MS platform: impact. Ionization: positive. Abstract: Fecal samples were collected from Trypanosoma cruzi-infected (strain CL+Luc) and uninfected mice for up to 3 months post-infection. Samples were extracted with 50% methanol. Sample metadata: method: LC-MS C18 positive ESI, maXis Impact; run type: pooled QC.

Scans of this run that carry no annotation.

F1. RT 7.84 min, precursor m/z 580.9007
577.374|284 554.877|328 554.372|1000 547.366|310 389.244|440 389.211|410 175.135|377 155.124|302
117.095|489

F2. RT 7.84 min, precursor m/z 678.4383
678.436|1000 676.419|54 642.932|79 642.435|68 175.138|47 131.073|148 117.096|47 103.080|39

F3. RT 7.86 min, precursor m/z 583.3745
583.376|1000 554.866|33 554.373|54 505.300|33 447.255|23 389.259|17 389.215|21 331.205|19
175.138|19 157.123|16

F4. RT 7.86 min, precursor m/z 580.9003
577.395|764 563.336|708 554.871|842 389.266|677 389.213|811 233.143|866 175.144|716 117.095|1000

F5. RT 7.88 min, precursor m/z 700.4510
700.449|1000 681.400|28 664.435|20 449.243|29 391.191|30 175.136|65 157.123|23 131.077|23
117.095|21

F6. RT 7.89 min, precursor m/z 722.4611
722.464|1000 693.472|25 667.393|32 435.217|27 233.178|75 186.128|35 175.138|55 157.125|25
117.096|67 87.048|28

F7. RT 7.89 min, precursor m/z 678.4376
678.436|1000 676.414|29 643.397|21 642.927|21 642.431|30 233.177|37 175.134|28 131.076|24
117.095|52 99.084|21

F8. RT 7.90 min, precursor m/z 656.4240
656.423|1000 621.417|41 620.891|26 620.418|53 233.177|33 175.137|54 133.092|30 131.075|39
117.097|39 115.082|34

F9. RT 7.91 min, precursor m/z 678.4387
678.437|1000 649.934|39 579.332|21 389.248|25 313.202|22 233.176|22 175.139|27 117.096|60
115.080|30 99.084|21

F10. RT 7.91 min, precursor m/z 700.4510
700.451|1000 681.408|20 447.290|23 333.149|20 233.175|23 175.138|37 157.110|23 117.094|24
103.043|16 99.087|19

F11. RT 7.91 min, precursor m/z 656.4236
656.424|1000 620.418|18 596.061|16 535.307|17 477.268|17 447.295|18 419.227|16 233.178|20
175.136|42 117.097|42

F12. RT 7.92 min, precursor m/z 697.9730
694.959|727 694.468|718 671.438|271 389.250|332 333.154|369 233.179|282 197.119|266 175.139|664
117.096|1000 103.043|360

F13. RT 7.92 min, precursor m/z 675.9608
672.456|764 649.937|291 463.251|265 389.251|342 233.180|278 175.137|530 157.127|254 131.075|291
117.095|1000 115.080|398

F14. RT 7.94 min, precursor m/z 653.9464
651.398|280 627.409|313 535.312|331 419.228|290 389.251|327 361.182|381 175.135|439 157.124|358
117.095|1000 103.045|306

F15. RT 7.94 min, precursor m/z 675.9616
672.942|307 672.453|1000 649.449|443 405.215|277 347.171|280 233.178|325 175.135|597 133.090|341
117.097|725 103.043|296

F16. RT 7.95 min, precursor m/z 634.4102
634.411|1000 631.410|20 607.371|19 605.909|31 605.402|20 598.400|21 433.245|22 375.198|23
117.095|20 103.042|22

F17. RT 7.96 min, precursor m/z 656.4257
656.424|1000 651.395|19 627.928|18 627.424|27 535.315|20 419.225|19 175.138|40 117.096|48
115.082|18 103.043|26

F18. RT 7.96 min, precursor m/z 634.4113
634.411|1000 631.454|19 605.913|18 549.326|22 433.244|19 389.251|23 375.205|19 233.180|17
175.138|28 117.098|28

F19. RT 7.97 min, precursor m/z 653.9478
650.943|394 650.442|881 628.419|526 620.415|495 593.349|530 477.265|446 419.224|721 389.255|683
175.136|976 117.094|1000

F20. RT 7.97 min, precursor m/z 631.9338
628.416|1000 607.368|512 605.905|565 605.407|630 491.293|565 331.209|528 313.204|553 175.136|528
117.095|577 99.084|528

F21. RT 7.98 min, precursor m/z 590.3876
590.386|1000 555.372|70 554.875|139 554.374|355 131.075|59 117.097|57

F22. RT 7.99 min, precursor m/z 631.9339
629.435|644 628.422|708 607.371|814 605.409|819 375.197|755 317.159|627 233.181|623 175.137|691
131.075|782 117.095|1000

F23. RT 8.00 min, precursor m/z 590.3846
590.388|1000 555.378|113 554.874|246 554.375|353 447.293|40 411.369|40 389.254|49 277.215|40
175.138|44 117.059|39

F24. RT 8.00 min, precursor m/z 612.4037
612.399|1000 583.889|51 583.399|44 576.395|42 233.181|46 184.080|42 175.137|54 117.094|51
117.060|42 115.079|69

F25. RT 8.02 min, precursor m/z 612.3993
612.400|1000 583.894|40 447.255|30 389.249|21 313.203|30 279.235|27 175.138|28 157.107|23
117.061|36 108.090|22

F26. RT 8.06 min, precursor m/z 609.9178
607.420|452 583.892|574 583.393|1000 429.280|401 331.207|382 326.217|412 325.209|801 279.231|375
175.138|618 117.095|478

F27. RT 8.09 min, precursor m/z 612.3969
612.399|1000 584.398|25 583.904|21 583.392|63 563.343|34 447.281|34 389.215|28 334.174|22
117.094|36 117.060|27

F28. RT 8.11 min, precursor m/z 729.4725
729.470|1000 447.295|21 391.193|21 389.258|29 186.130|28 175.137|56 157.128|20 157.106|20
117.095|37 103.045|23

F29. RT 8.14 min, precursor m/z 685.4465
685.446|1000 656.445|24 593.354|27 447.288|24 419.225|24 313.198|21 233.178|25 175.137|52
117.096|48 103.044|22

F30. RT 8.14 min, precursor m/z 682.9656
679.442|341 656.949|288 651.397|431 593.352|335 389.252|292 361.182|302 175.135|691 157.106|556
117.095|1000 103.045|738

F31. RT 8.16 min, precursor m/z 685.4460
685.443|1000 651.393|26 593.346|21 535.312|19 419.227|29 389.253|19 313.195|21 175.135|45
157.111|19 117.095|43

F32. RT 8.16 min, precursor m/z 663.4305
663.431|1000 634.927|25 634.430|23 607.363|17 447.293|34 433.245|17 389.257|19 186.127|18
175.136|33 117.094|32

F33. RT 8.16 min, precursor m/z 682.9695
679.452|898 535.313|501 477.264|369 361.186|552 233.177|470 175.136|952 157.125|470 117.095|1000
115.080|377 99.087|414

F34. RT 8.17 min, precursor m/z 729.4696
729.471|1000 700.468|33 447.295|29 233.180|40 175.135|64 131.076|64 117.096|44

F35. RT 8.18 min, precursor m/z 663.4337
663.432|1000 607.366|22 549.323|24 491.279|28 389.255|20 375.203|23 175.137|25 157.108|18
117.096|25 103.043|21

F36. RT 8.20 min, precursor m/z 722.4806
722.480|1000 685.928|45 685.438|70 337.201|99 233.178|61 175.135|45 157.124|58 131.077|97
117.097|75 103.045|45

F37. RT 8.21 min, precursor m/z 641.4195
641.419|1000 639.415|35 612.927|44 605.915|35 586.057|31 582.250|37 563.380|34 175.138|50
117.096|110 117.059|33

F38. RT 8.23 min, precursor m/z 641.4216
641.421|1000 612.908|35 612.415|64 581.389|28 505.305|22 447.266|36 389.218|24 175.136|32
117.095|21 117.059|26

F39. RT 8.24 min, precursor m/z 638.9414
637.304|403 612.407|339 581.244|1000 563.348|359 525.179|478 393.083|325 389.215|481 175.136|736
117.095|603 117.062|319

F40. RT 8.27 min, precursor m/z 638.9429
637.307|317 612.918|146 612.413|184 582.248|286 581.243|1000 525.183|316 447.264|136 393.081|245
337.024|248 117.095|209

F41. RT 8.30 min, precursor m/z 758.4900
758.491|1000 681.404|35 391.198|30 313.199|40 233.178|30 186.129|56 175.136|57 157.127|37
117.095|99 103.042|31

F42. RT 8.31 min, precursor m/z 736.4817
736.479|1000 505.337|28 447.297|25 389.256|43 313.203|32 233.177|24 215.149|24 186.128|38
175.137|52 117.096|55

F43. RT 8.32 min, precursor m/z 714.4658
714.465|1000 709.438|25 477.268|30 419.224|36 361.186|26 233.177|30 175.136|44 117.095|35
115.081|32 99.087|28

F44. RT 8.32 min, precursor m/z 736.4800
736.481|1000 695.417|28 521.302|25 331.208|27 233.177|32 186.128|30 175.136|49 157.126|24
117.096|82 103.042|24

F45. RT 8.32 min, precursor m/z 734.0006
730.487|616 695.413|330 389.250|316 233.180|496 175.136|653 157.125|345 157.109|527 117.096|1000
103.045|269 87.048|348

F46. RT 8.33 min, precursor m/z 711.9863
709.441|783 708.451|308 651.399|284 593.343|376 535.308|284 389.252|642 186.128|336 175.136|662
117.095|1000 103.045|278

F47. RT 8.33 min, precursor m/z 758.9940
758.995|1000 565.317|39 447.293|39 389.251|53 313.198|35 233.179|47 175.136|78 157.126|46
131.076|38 117.097|109

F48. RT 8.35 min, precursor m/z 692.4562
692.453|1000 665.411|26 607.369|33 433.245|25 389.255|43 255.161|26 186.128|45 175.137|41
117.096|77 103.044|34

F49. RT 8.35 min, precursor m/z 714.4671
714.468|1000 651.404|26 593.356|29 447.296|24 389.250|32 313.200|25 175.138|65 157.107|22
117.095|68 99.086|23

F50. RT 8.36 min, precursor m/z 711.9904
709.454|346 708.792|412 708.483|457 535.308|327 477.270|298 419.227|368 233.181|311 175.137|1000
157.128|334 117.095|932

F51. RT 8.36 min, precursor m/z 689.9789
607.365|330 549.324|389 447.295|300 389.250|405 233.177|376 186.131|334 175.136|708 157.127|491
117.096|1000 103.045|334

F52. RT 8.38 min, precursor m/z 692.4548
692.452|1000 663.451|44 607.373|27 491.283|24 433.249|32 233.177|23 175.138|37 157.110|34
117.096|37 103.043|30

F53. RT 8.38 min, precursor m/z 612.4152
612.417|1000 563.368|36 557.043|30 505.336|61 447.291|90 389.248|47 233.178|31 175.136|50
157.106|31 117.094|92

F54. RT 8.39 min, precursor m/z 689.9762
686.959|320 686.459|492 491.283|379 375.202|508 233.176|406 175.136|496 161.086|384 117.094|1000
115.078|336 99.084|317

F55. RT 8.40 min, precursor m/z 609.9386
606.724|539 606.395|477 505.331|415 447.293|738 389.252|853 370.358|446 369.356|733 175.139|474
117.095|1000 115.079|365

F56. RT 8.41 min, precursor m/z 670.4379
670.438|1000 641.934|44 563.356|28 505.328|35 447.286|35 331.176|25 175.140|44 157.125|32
133.090|32 117.096|55

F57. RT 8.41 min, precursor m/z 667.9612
665.425|694 665.109|612 664.774|427 641.937|306 641.429|272 447.259|323 389.211|410 233.178|385
175.136|522 117.096|1000

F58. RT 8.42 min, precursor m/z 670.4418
670.440|1000 641.936|30 641.440|47 621.385|28 505.300|25 447.260|29 233.175|24 175.138|66
157.124|25 117.096|40

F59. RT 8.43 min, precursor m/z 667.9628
665.095|1000 664.767|717 505.325|305 447.262|329 389.248|303 389.216|402 175.137|448 157.127|482
157.108|300 117.097|593

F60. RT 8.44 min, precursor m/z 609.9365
577.353|482 563.375|771 505.332|682 447.293|641 389.256|859 369.355|1000 233.177|553 175.136|759
133.091|547 117.096|841

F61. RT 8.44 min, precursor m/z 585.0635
563.375|368 495.279|492 447.295|521 389.253|611 313.198|434 175.135|479 157.121|459 117.096|1000
99.085|405 87.048|517

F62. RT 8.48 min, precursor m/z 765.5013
765.500|1000 753.469|33 579.333|25 463.247|27 389.253|29 233.179|35 175.137|64 157.108|32
117.096|49 108.092|25

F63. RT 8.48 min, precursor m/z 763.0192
759.506|458 753.452|561 447.291|400 331.210|336 233.176|388 175.137|1000 157.127|726 117.095|866
115.081|417 99.085|361

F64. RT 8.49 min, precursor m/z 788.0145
788.015|1000 565.318|42 505.336|56 233.178|56 215.151|43 186.127|49 175.136|59 157.125|46
117.096|117 115.079|46

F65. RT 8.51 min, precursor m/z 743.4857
743.487|1000 710.442|25 477.268|29 447.295|45 419.229|33 389.254|40 233.177|31 175.137|45
157.107|31 117.096|54

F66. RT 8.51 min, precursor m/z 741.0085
651.388|463 447.295|586 419.221|385 389.252|490 233.176|505 175.136|440 157.125|430 157.107|588
117.095|1000 99.085|373

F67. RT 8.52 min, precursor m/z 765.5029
765.500|1000 695.402|32 637.377|47 505.331|34 447.292|48 389.257|38 233.179|33 186.128|40
175.137|42 117.096|93

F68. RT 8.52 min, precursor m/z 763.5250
760.010|293 753.459|346 637.376|289 447.294|354 233.176|351 186.127|328 175.135|702 157.127|335
117.096|1000 103.045|430

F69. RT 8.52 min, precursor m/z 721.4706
721.473|1000 563.380|29 549.334|41 505.345|31 491.286|27 447.295|27 389.250|35 233.176|33
175.138|73 117.096|85

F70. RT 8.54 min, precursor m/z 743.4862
743.486|1000 709.434|41 651.396|36 447.296|45 419.224|33 389.253|44 233.177|36 186.128|40
175.137|77 117.096|80

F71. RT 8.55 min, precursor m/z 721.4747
721.474|1000 665.405|35 505.337|26 491.283|26 447.292|31 389.253|32 233.177|31 175.137|36
117.095|53 99.085|26

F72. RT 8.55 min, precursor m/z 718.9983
665.407|375 505.337|459 447.293|355 389.244|355 233.177|418 186.128|412 175.138|770 157.126|569
137.110|349 117.096|1000

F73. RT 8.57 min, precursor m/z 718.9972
715.486|302 491.284|443 389.252|314 233.179|268 186.129|291 175.136|646 157.127|266 117.095|1000
99.087|337 87.051|274

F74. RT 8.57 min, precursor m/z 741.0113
738.492|347 738.001|646 737.499|1000 737.000|372 447.293|250 233.181|236 186.129|233 175.138|653
117.095|672 103.043|239

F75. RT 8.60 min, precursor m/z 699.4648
699.461|1000 593.389|28 505.299|32 389.236|33 313.204|33 186.128|46 175.138|48 157.126|26
117.096|64 115.080|27

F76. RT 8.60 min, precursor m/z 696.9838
695.416|389 670.459|720 621.393|445 563.343|541 505.299|591 233.179|639 175.137|1000 157.106|471
117.097|795 87.050|359

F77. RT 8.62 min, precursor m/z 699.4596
699.460|1000 679.445|32 621.384|37 505.331|30 447.300|39 447.258|35 389.253|40 175.138|49
117.096|83 117.059|32

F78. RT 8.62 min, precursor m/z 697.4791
679.430|459 563.346|405 505.340|351 447.253|417 389.247|467 389.219|401 331.211|326 175.136|543
157.106|438 117.094|1000

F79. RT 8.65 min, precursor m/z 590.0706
563.374|574 505.334|607 469.289|380 447.295|627 389.249|888 331.213|376 313.203|561 177.114|350
175.139|489 117.094|1000

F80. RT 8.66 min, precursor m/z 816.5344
816.535|1000 681.405|50 623.353|39 505.337|34 447.293|60 233.179|55 175.136|120 157.109|68
117.095|87 99.085|44

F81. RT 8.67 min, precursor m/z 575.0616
573.369|488 572.378|756 523.312|512 505.330|683 447.291|1000 389.254|789 331.210|455 313.202|732
233.178|431 117.098|537

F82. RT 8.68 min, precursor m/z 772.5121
772.507|1000 709.439|37 651.393|28 389.255|53 233.178|45 175.135|67 157.126|33 157.109|37
117.096|71 115.081|37

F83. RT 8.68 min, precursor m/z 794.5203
794.523|1000 695.417|40 563.382|37 447.298|42 389.250|40 233.178|40 186.129|60 175.137|79
117.096|54 99.084|40

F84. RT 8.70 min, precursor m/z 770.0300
766.510|364 447.291|435 389.253|412 233.178|342 186.128|450 175.136|955 157.126|470 117.095|1000
115.079|471 87.049|393

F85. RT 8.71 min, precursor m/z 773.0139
773.011|1000 651.398|47 505.328|45 447.294|62 419.224|42 389.251|53 186.127|48 175.137|85
117.096|147 115.080|43

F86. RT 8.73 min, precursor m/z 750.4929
750.497|1000 748.156|63 747.821|94 747.488|83 723.451|44 607.369|38 389.247|38 175.136|60
117.096|87 87.049|39

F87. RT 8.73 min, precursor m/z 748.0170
746.186|318 745.852|354 745.519|878 745.183|1000 744.844|910 447.294|343 389.252|350 175.137|504
117.096|476 99.086|321

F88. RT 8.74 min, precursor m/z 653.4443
650.417|685 505.336|840 447.297|884 389.250|779 233.172|779 177.116|884 175.136|862 157.128|890
117.096|1000 115.079|752

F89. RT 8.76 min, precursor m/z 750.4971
750.495|1000 748.483|43 748.150|68 747.819|106 747.486|124 665.411|35 447.293|39 389.254|47
175.136|58 117.097|79

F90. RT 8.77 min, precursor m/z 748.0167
745.518|938 745.185|955 744.849|1000 744.508|572 505.346|256 233.177|253 186.128|290 175.137|435
117.095|433 103.044|281

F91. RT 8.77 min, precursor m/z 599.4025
597.063|313 596.731|1000 596.393|792 596.054|833 505.333|310 447.291|360 389.251|484 331.208|281
175.137|332 117.096|323

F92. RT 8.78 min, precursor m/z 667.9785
664.763|327 664.426|465 563.379|531 505.336|430 447.295|1000 389.254|743 175.137|399 157.108|373
117.096|940 115.080|518

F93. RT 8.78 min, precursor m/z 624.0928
622.028|1000 621.413|466 563.377|320 505.334|326 491.303|267 389.252|492 175.135|528 157.127|314
133.088|304 117.095|587

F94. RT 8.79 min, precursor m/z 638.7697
635.410|562 563.375|551 505.341|1000 447.294|906 389.256|562 331.211|475 175.134|989 133.092|478
117.096|978 99.087|717

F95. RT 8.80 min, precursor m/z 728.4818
728.482|1000 679.428|31 505.303|45 447.291|34 447.255|35 389.252|32 186.127|49 175.135|52
117.096|88 117.060|38

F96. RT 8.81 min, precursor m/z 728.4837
728.482|1000 704.471|28 679.431|34 505.307|28 447.293|44 389.253|44 331.208|26 175.138|51
157.127|33 117.096|82

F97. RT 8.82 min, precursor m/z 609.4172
567.335|673 509.290|488 505.332|1000 447.293|773 389.251|985 175.136|621 133.090|609 117.097|679
115.082|515 99.085|526

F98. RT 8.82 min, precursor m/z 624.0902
622.035|1000 621.413|510 611.356|398 505.338|384 448.298|362 447.295|527 389.258|561 175.137|295
117.096|611 89.065|339

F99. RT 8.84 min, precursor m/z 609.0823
567.341|436 509.294|345 505.332|516 447.298|1000 393.210|475 389.254|582 313.198|380 175.136|700
133.090|568 117.097|959

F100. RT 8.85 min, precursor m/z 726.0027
723.488|521 723.003|654 722.499|1000 679.426|510 389.248|551 389.219|523 233.174|584 175.136|870
157.108|690 117.095|975
